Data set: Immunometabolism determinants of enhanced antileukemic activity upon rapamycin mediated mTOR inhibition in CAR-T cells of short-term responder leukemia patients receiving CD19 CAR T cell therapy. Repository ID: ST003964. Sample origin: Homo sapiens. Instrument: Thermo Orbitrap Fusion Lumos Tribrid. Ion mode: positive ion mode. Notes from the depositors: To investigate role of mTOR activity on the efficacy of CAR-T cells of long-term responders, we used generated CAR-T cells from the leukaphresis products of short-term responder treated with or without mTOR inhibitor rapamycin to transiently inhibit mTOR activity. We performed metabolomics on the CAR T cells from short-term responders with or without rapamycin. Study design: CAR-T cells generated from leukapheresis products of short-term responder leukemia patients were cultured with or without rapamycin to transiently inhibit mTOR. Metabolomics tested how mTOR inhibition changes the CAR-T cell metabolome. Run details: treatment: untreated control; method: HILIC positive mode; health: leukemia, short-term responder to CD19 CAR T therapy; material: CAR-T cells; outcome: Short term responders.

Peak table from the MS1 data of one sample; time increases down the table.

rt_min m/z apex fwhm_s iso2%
10.50 108.253 9.9e5 9 -
10.51 747.001 1.1e6 5 -
10.51 556.009 1.1e6 9 -
10.51 128.754 9.4e5 9 -
10.51 803.021 9.0e5 7 -
10.52 884.522 1.3e6 8 -
10.53 597.512 1.2e6 9 -
10.53 283.014 1.1e6 9 -
10.53 146.019 7.3e5 11 -
10.56 543.982 9.1e5 4 -
10.57 128.018 9.0e5 3 -
10.57 290.078 5.3e5 4 -
10.58 398.986 1.0e6 2 -
10.58 316.982 9.9e5 2 -
10.58 171.982 8.8e5 4 -
10.58 268.096 7.3e5 3 -
10.58 128.953 7.3e5 3 -
10.58 253.985 5.7e5 2 -
10.58 803.004 4.2e5 6 -
10.58 644.994 3.7e5 2 -
10.58 312.060 3.0e5 3 -
10.59 102.128 8.5e5 31 -
10.59 178.289 3.0e5 8 -
10.60 80.131 5.5e5 15 -
10.60 410.958 1.7e5 4 -
10.61 620.971 4.2e5 5 -
10.61 299.009 2.4e5 5 -
10.61 228.022 2.4e5 6 -
10.61 269.035 2.0e5 3 -
10.62 269.012 1.0e6 2 -
10.62 721.002 9.7e5 7 -
10.62 344.985 8.9e5 7 -
10.62 526.988 6.3e5 5 -
10.62 490.963 5.3e5 6 -
10.62 379.992 4.6e5 5 -
10.62 173.078 4.6e5 20 -
10.62 572.966 2.4e5 5 -
10.62 702.976 2.0e5 3 -
10.62 353.976 1.9e5 5 -
10.63 133.982 1.3e6 7 -
10.63 83.060 1.2e6 6 -
10.63 128.953 1.0e6 5 -
10.63 366.975 1.0e6 8 -
10.63 448.979 7.3e5 6 -
10.63 461.995 5.8e5 6 -
10.63 408.960 5.6e5 8 -
10.63 530.982 4.5e5 6 -
10.63 543.998 3.8e5 3 -
10.63 508.991 3.6e5 7 -
10.63 271.973 2.9e5 5 -
10.63 474.993 1.8e5 3 -
10.64 426.988 5.4e5 6 -
10.64 147.998 3.5e5 5 -
10.64 192.024 3.4e5 3 -
10.64 374.963 9.4e5 7 -
10.64 202.969 9.4e5 9 -
10.64 81.045 5.7e5 12 -
10.64 312.004 3.8e5 5 -
10.64 92.037 2.8e5 20 -
10.64 362.957 2.6e5 3 -
10.64 356.030 2.4e5 3 -
10.64 105.000 2.3e5 3 -
10.64 286.970 1.8e5 5 -
10.65 226.988 7.5e5 6 -
10.65 326.020 2.5e5 3 -
10.65 135.003 2.1e5 6 -
10.65 244.017 1.9e5 3 -
10.66 83.060 1.2e6 4 -
10.66 359.125 1.9e5 5 -
10.66 329.157 1.6e5 2 -
10.67 502.026 8.8e5 3 -
10.67 140.105 2.9e5 6 -
10.67 280.954 2.9e5 6 -
10.68 519.026 9.7e5 3 -
10.68 422.032 6.4e5 5 -
10.68 504.035 5.1e5 3 -
10.68 601.029 4.0e5 5 -
10.68 195.996 3.3e5 6 -
10.68 586.038 2.8e5 2 -
10.68 603.038 2.8e5 5 -
10.68 299.998 2.8e5 2 -
10.68 277.999 2.6e5 2 -
10.68 171.149 2.6e5 19 -
10.68 286.982 2.5e5 6 -
10.68 588.047 1.8e5 2 -
10.68 362.011 1.5e5 2 -
10.68 685.042 1.2e5 5 -
10.69 118.123 1.2e6 6 -
10.69 74.096 8.6e5 8 -
10.69 266.983 1.9e5 5 -
10.70 477.072 1.0e6 3 -
10.70 325.038 8.2e5 3 -
10.70 166.017 6.9e5 5 -
10.70 162.998 5.7e5 5 -
10.70 106.086 5.3e5 6 -
10.70 329.014 3.8e5 3 -
10.70 310.051 3.3e5 3 -
10.70 484.063 3.2e5 3 -
10.70 118.086 3.0e5 14 -
10.70 184.980 2.9e5 5 -
